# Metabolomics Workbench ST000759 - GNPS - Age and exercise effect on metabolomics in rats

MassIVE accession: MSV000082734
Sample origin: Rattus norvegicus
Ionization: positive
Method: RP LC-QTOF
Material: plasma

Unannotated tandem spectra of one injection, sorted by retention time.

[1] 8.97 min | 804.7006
MZ	Abund
413.266	1.00
414.271	0.83
184.073	0.43
601.519	0.25
745.476	0.20
621.484	0.19
573.487	0.18
493.427	0.18
88.113	0.18
787.619	0.08
547.470	0.07
575.510	0.05
545.455	0.05

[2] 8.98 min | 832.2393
MZ	Abund
832.237	1.00
355.070	0.48
281.052	0.19
221.085	0.11
429.090	0.11
503.108	0.11
341.018	0.08
415.037	0.07
577.126	0.05
267.000	0.04
207.033	0.03
400.985	0.03
147.066	0.03
815.215	0.03
295.105	0.02

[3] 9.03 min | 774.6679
MZ	Abund
184.074	1.00
689.565	0.69
88.115	0.46
756.711	0.41
221.085	0.36
756.545	0.32
223.080	0.21
370.118	0.19
297.098	0.18
757.239	0.18
281.060	0.17
222.086	0.16
715.472	0.14
714.511	0.14
295.090	0.13
208.036	0.11
369.126	0.11
207.033	0.11

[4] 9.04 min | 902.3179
MZ	Abund
902.313	1.00
88.113	0.29
575.499	0.14
629.481	0.09
605.474	0.07
843.610	0.05
867.700	0.05
771.632	0.04
576.517	0.03
184.074	0.03
867.677	0.03
719.630	0.02
587.455	0.02
885.691	0.02
313.278	0.02
843.653	0.02
275.193	0.02
867.748	0.01

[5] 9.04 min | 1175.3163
MZ	Abund
1175.317	1.00
503.104	0.05
59.061	0.01

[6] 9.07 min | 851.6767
MZ	Abund
816.713	1.00
549.493	0.89
816.661	0.84
184.074	0.80
792.629	0.67
764.621	0.47
791.499	0.44
786.630	0.44
690.588	0.42
560.468	0.41
575.488	0.41
595.478	0.33
575.520	0.32
551.499	0.32
731.434	0.31
285.222	0.30
537.485	0.29
597.497	0.28

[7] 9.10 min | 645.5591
MZ	Abund
369.352	1.00
645.556	0.96
367.336	0.17
277.218	0.07
161.132	0.05
460.279	0.04

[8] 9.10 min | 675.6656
MZ	Abund
640.628	1.00
360.352	0.20
675.660	0.16

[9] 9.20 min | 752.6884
MZ	Abund
752.688	1.00
88.114	0.29
611.541	0.02
637.500	0.01

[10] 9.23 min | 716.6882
MZ	Abund
716.688	1.00
59.064	0.15
88.112	0.01
337.275	0.01

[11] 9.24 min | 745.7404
MZ	Abund
745.743	1.00
88.114	0.43
687.565	0.07
184.073	0.04
88.077	0.04
604.530	0.02

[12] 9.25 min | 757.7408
MZ	Abund
757.744	1.00
100.114	0.30
697.586	0.19
337.241	0.07
338.245	0.05
696.583	0.02
83.087	0.02
184.075	0.02
755.340	0.01

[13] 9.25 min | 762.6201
MZ	Abund
680.620	1.00
465.393	0.85
545.454	0.44
573.488	0.41
491.408	0.39
519.439	0.31
463.378	0.22
601.517	0.21
745.634	0.14
184.074	0.13
467.409	0.08
702.597	0.08
517.430	0.07
489.394	0.07
575.507	0.06
547.468	0.04

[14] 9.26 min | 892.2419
MZ	Abund
856.745	1.00
600.504	0.18
578.522	0.14
574.486	0.13
573.488	0.08
599.505	0.07
577.516	0.07
838.737	0.06
261.222	0.06
857.746	0.06
892.238	0.04

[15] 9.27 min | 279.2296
MZ	Abund
98.977	1.00
159.033	0.86
149.024	0.35
219.092	0.23
158.997	0.16
201.047	0.15
219.056	0.15
279.233	0.11

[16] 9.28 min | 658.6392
MZ	Abund
640.629	1.00
658.646	0.61
360.354	0.13
369.353	0.05

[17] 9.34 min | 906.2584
MZ	Abund
906.253	1.00
429.088	0.37
355.070	0.26
341.018	0.12
281.051	0.10
221.085	0.08
503.105	0.04
889.227	0.04
295.103	0.03
207.032	0.03
415.036	0.03
266.999	0.02
400.984	0.02
651.140	0.02
147.066	0.02
577.123	0.02

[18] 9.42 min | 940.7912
MZ	Abund
905.757	1.00
940.789	0.96
603.534	0.54
623.502	0.13
577.516	0.10
285.222	0.06

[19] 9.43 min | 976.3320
MZ	Abund
976.339	1.00
88.114	0.30
946.742	0.12
941.537	0.08
916.647	0.06
717.576	0.04
911.447	0.04
894.732	0.03
911.492	0.02

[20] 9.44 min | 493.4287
MZ	Abund
102.129	1.00
103.133	0.30
364.177	0.04

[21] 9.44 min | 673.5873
MZ	Abund
369.354	1.00
673.593	0.79
367.334	0.12
305.246	0.07
147.121	0.06
175.147	0.05
259.244	0.05
149.132	0.04

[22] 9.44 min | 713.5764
MZ	Abund
496.445	1.00
440.383	0.76
468.413	0.55
439.377	0.50
495.442	0.44
524.476	0.37
467.410	0.30
523.473	0.12
552.507	0.11
713.572	0.06

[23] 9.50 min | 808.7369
MZ	Abund
808.728	1.00
577.518	0.38
88.113	0.22
549.485	0.09
184.074	0.06
749.504	0.06
625.518	0.03
791.678	0.03
521.457	0.02
551.507	0.02
523.467	0.02

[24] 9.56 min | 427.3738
MZ	Abund
427.374	1.00
88.111	0.95
185.117	0.76
139.109	0.62
288.926	0.41
102.127	0.12

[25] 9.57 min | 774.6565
MZ	Abund
774.656	1.00
551.503	0.52
501.393	0.31
184.074	0.05

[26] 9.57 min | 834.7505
MZ	Abund
834.742	1.00
88.113	0.20
575.503	0.20
603.534	0.10
577.521	0.08
549.487	0.08
523.471	0.06
817.687	0.03
547.469	0.03
521.457	0.03
184.074	0.02
561.445	0.01
561.348	0.01

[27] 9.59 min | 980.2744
MZ	Abund
980.274	1.00
429.088	0.21
503.107	0.18
355.070	0.14
281.051	0.14
341.018	0.08
221.084	0.06
415.036	0.04
963.250	0.04
295.103	0.03
207.032	0.02
369.122	0.02
147.066	0.02
266.999	0.01
326.965	0.01

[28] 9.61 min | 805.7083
MZ	Abund
746.482	1.00
508.439	0.89
622.496	0.69
723.617	0.55
415.270	0.54
414.269	0.52
788.649	0.49
59.064	0.45
506.418	0.40
184.075	0.39
549.381	0.34
787.577	0.33
787.751	0.33
523.526	0.30
622.474	0.29
604.541	0.29
577.532	0.28
574.503	0.28

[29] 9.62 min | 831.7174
MZ	Abund
831.710	1.00
59.063	0.05
814.633	0.02
625.517	0.02
184.075	0.02
744.586	0.02
578.506	0.01
600.511	0.01
599.461	0.01
575.482	0.01
549.380	0.01
536.477	0.01
535.474	0.01
648.503	0.01
814.669	0.01
577.515	0.01
534.440	0.01
59.076	0.01

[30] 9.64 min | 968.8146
MZ	Abund
968.818	1.00
933.786	0.92
623.499	0.26
605.543	0.16
651.530	0.16
648.504	0.15
622.481	0.14
649.522	0.14
951.749	0.11
649.501	0.10
603.522	0.09
647.512	0.08
577.521	0.08
311.239	0.07
883.676	0.07
607.552	0.07
622.500	0.06
822.647	0.06

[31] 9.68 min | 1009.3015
MZ	Abund
1009.315	1.00
949.620	0.03
431.080	0.01
991.880	0.01

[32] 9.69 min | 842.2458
MZ	Abund
545.455	1.00
599.499	0.50
825.691	0.50
547.472	0.42
571.468	0.28
371.103	0.16
597.487	0.15
824.695	0.14
355.069	0.13
543.447	0.13
573.479	0.11
807.690	0.11
519.434	0.09
281.051	0.08
446.128	0.07
297.083	0.07
568.441	0.07
261.228	0.07

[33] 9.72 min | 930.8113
MZ	Abund
848.680	1.00
845.660	0.14
635.498	0.11
872.686	0.10
833.537	0.09
633.468	0.08
88.113	0.08
845.681	0.08
913.731	0.08
597.488	0.07
633.522	0.06
601.513	0.05
595.263	0.04
633.548	0.04

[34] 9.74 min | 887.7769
MZ	Abund
576.506	1.00
575.501	0.52
870.722	0.35
578.521	0.23
577.519	0.11
614.484	0.05

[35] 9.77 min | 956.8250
MZ	Abund
956.822	1.00
874.697	0.21
88.114	0.06
871.679	0.05
898.702	0.03
921.757	0.02
597.474	0.01
947.701	0.01
879.739	0.01
939.730	0.01

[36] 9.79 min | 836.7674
MZ	Abund
836.762	1.00
88.114	0.27
577.517	0.26
549.489	0.07
551.500	0.02
605.548	0.02
575.497	0.02
523.470	0.02
819.708	0.01
563.467	0.01

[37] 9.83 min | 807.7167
MZ	Abund
807.719	1.00
797.661	0.11
184.074	0.07
536.477	0.05
772.657	0.03
59.065	0.03
510.454	0.03
508.431	0.03
790.694	0.03
547.469	0.02
748.503	0.02
548.464	0.02
748.551	0.02
576.495	0.02
549.461	0.02
535.461	0.02
534.442	0.02
789.765	0.02

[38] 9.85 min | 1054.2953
MZ	Abund
1054.290	1.00
355.069	0.26
429.088	0.18
503.106	0.17
281.051	0.14
221.084	0.09
1037.266	0.07
341.018	0.06
577.125	0.05
415.035	0.05
295.103	0.04
369.121	0.03
207.032	0.03
266.999	0.02
147.066	0.02
1050.906	0.01
400.984	0.01
489.054	0.01

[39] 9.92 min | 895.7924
MZ	Abund
574.489	1.00
878.727	0.89
598.490	0.59
573.485	0.57
600.504	0.46
576.505	0.42
624.505	0.33
597.485	0.28
599.503	0.23
575.500	0.22
596.473	0.21
602.519	0.18
623.499	0.17
595.467	0.13
622.487	0.13
601.514	0.11
337.273	0.10
860.716	0.09

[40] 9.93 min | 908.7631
MZ	Abund
908.755	1.00
823.673	0.21
850.693	0.20
891.734	0.06
563.492	0.04
562.490	0.04
900.713	0.04
611.503	0.04
599.493	0.03
587.497	0.02
873.716	0.02
561.483	0.02
648.517	0.02
649.504	0.01
890.820	0.01
610.492	0.01
577.504	0.01
623.503	0.01

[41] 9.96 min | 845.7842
MZ	Abund
548.474	1.00
600.506	0.92
828.714	0.84
547.471	0.71
550.491	0.60
574.491	0.54
599.503	0.45
572.476	0.42
546.460	0.38
549.487	0.35
573.488	0.28
545.457	0.21
571.472	0.21
576.507	0.17
810.704	0.15
602.522	0.15
575.503	0.08
261.222	0.07

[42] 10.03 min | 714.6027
MZ	Abund
369.352	1.00
714.606	0.85
385.342	0.25
367.336	0.24
255.217	0.05
161.135	0.05
259.241	0.05
257.220	0.04

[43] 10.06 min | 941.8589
MZ	Abund
88.114	1.00
89.117	0.10
630.553	0.07

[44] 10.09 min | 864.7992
MZ	Abund
864.792	1.00
88.114	0.28
577.518	0.11
551.504	0.07
605.549	0.02
847.734	0.02
549.483	0.01

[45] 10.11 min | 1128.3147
MZ	Abund
1128.310	1.00
429.089	0.16
355.070	0.14
281.052	0.06
503.106	0.06
221.084	0.04
1111.283	0.04
341.018	0.03
295.103	0.02
577.124	0.02
415.036	0.02
369.123	0.01
207.032	0.01
651.144	0.01
266.999	0.01
147.065	0.01

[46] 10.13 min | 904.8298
MZ	Abund
904.825	1.00
102.129	0.36
624.502	0.02

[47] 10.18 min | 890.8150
MZ	Abund
890.809	1.00
579.530	0.25
88.113	0.10
873.750	0.07
577.515	0.07
575.502	0.04
603.523	0.02
855.728	0.02
617.517	0.02
586.596	0.01
264.267	0.01

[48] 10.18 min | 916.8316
MZ	Abund
916.825	1.00
88.114	0.27
605.547	0.13
603.531	0.05
899.766	0.03

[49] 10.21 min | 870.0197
MZ	Abund
588.598	1.00
264.265	0.39
589.584	0.31
782.576	0.27
265.275	0.26
88.116	0.25
509.468	0.21
266.273	0.16
184.068	0.13
613.614	0.08
609.579	0.08
552.501	0.07

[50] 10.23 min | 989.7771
MZ	Abund
904.743	1.00
989.786	0.33
281.050	0.08
355.073	0.07
445.124	0.05
341.010	0.04
372.098	0.04

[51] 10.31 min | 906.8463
MZ	Abund
906.840	1.00
102.129	0.44

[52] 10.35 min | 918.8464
MZ	Abund
918.844	1.00
88.113	0.57
613.892	0.18
614.895	0.03

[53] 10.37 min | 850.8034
MZ	Abund
577.509	1.00
576.506	0.83
553.509	0.46
552.506	0.46
551.497	0.39
550.490	0.26
575.502	0.25
579.525	0.18
578.521	0.16
549.484	0.10
605.539	0.09
604.537	0.06
833.746	0.06

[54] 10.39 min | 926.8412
MZ	Abund
604.537	1.00
605.541	0.98
909.781	0.79
627.528	0.59
603.533	0.43
629.544	0.36
626.522	0.31
625.512	0.30
624.505	0.20
628.536	0.17
578.524	0.15
579.527	0.14
653.540	0.14
601.518	0.12
287.237	0.09
652.532	0.09
577.519	0.08
288.241	0.08

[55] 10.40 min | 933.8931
MZ	Abund
102.129	1.00
88.114	0.33
103.132	0.12
915.912	0.04
651.654	0.04

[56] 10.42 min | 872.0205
MZ	Abund
576.502	1.00
572.590	0.91
573.494	0.75
601.511	0.55
857.732	0.41
574.489	0.33
854.715	0.30
784.586	0.29
265.276	0.17
250.254	0.16
603.526	0.09

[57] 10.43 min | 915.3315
MZ	Abund
915.331	1.00
611.879	0.46
610.872	0.41
612.884	0.28
613.890	0.11
609.865	0.04

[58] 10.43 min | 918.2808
MZ	Abund
613.889	1.00
614.895	0.18
612.884	0.18

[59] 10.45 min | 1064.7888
MZ	Abund
1064.784	1.00
906.754	0.58
355.070	0.14
371.098	0.10
905.753	0.06
446.128	0.06
445.117	0.05
281.052	0.05
429.089	0.05
979.766	0.05
341.016	0.05
372.100	0.04
430.082	0.03
431.081	0.02
357.061	0.02
267.005	0.02

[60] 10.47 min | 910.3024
MZ	Abund
905.755	1.00
910.300	0.91
608.868	0.33
606.848	0.26
609.868	0.11
611.867	0.11
612.892	0.09
607.861	0.09
605.845	0.09
610.885	0.08
102.126	0.05
577.512	0.05
627.536	0.04
88.120	0.04

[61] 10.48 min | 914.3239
MZ	Abund
914.322	1.00
610.872	0.23
609.865	0.21
611.874	0.14
895.868	0.12
612.887	0.09
592.539	0.07
613.896	0.06
591.527	0.05
625.522	0.04
614.518	0.03
608.865	0.03
264.271	0.03
626.534	0.03
591.544	0.02
615.531	0.02
896.767	0.02
615.621	0.02

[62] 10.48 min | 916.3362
MZ	Abund
916.338	1.00
611.877	0.38
612.882	0.33
613.895	0.11
610.878	0.03
618.553	0.03
897.878	0.02
898.782	0.02
615.533	0.02

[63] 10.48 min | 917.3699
MZ	Abund
612.884	1.00
613.890	0.60
611.876	0.09
614.890	0.05

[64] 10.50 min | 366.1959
MZ	Abund
279.094	1.00
88.113	0.58
366.194	0.23
201.047	0.20
279.068	0.04

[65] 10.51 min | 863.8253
MZ	Abund
590.520	1.00
564.506	0.91
566.521	0.61
576.505	0.57
563.501	0.50
578.520	0.45
589.513	0.42
604.534	0.39
565.518	0.36
575.502	0.27
577.517	0.25
603.532	0.15
562.488	0.15
592.534	0.14
606.551	0.08
561.485	0.07
591.536	0.06
846.756	0.06

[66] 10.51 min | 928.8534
MZ	Abund
911.795	1.00
629.540	0.58
655.554	0.49
578.521	0.46
628.535	0.45
579.523	0.41
654.550	0.35
631.558	0.26
605.540	0.25
604.535	0.24
627.528	0.21
577.517	0.18
603.529	0.12
626.519	0.12
630.552	0.10
893.782	0.10
653.546	0.08
607.553	0.08

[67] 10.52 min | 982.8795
MZ	Abund
982.871	1.00
881.754	0.19
881.783	0.06
100.114	0.03
640.498	0.03
639.488	0.02
855.750	0.02
979.766	0.02
965.715	0.02
614.495	0.02
965.768	0.02
577.518	0.02
613.460	0.02
603.535	0.01
979.644	0.01
922.732	0.01
578.517	0.01
881.690	0.01

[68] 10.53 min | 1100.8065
MZ	Abund
1100.815	1.00
371.102	0.24
355.067	0.15
445.128	0.13
882.777	0.09
281.054	0.07
430.095	0.07
1056.761	0.06
297.086	0.05
372.101	0.05
356.071	0.04
429.085	0.04
519.141	0.04
223.067	0.04
850.756	0.03
429.098	0.03
341.021	0.03
341.014	0.02

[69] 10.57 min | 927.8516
MZ	Abund
606.553	1.00
605.550	0.58
910.792	0.40
628.538	0.36
626.521	0.36
627.534	0.18
625.518	0.17
287.238	0.13
604.536	0.12
654.553	0.09
341.305	0.08
339.291	0.07
269.228	0.07
203.180	0.07
288.241	0.06
603.533	0.06
340.294	0.04

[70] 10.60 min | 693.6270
MZ	Abund
371.358	1.00
370.354	0.89
693.627	0.64
372.362	0.37
369.352	0.27

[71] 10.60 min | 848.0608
MZ	Abund
760.595	1.00
565.522	0.86
549.525	0.64
576.534	0.44

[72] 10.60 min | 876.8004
MZ	Abund
577.514	1.00
603.530	0.88
876.795	0.65
575.499	0.44
579.529	0.41
859.770	0.14
605.542	0.11
265.253	0.06
874.000	0.04

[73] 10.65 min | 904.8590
MZ	Abund
605.542	1.00
604.538	0.87
603.529	0.72
607.557	0.46
602.523	0.46
606.554	0.40
887.797	0.20
601.519	0.14
631.559	0.10
630.555	0.05
575.504	0.05

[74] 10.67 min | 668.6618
MZ	Abund
370.355	1.00
371.359	0.76
369.352	0.47
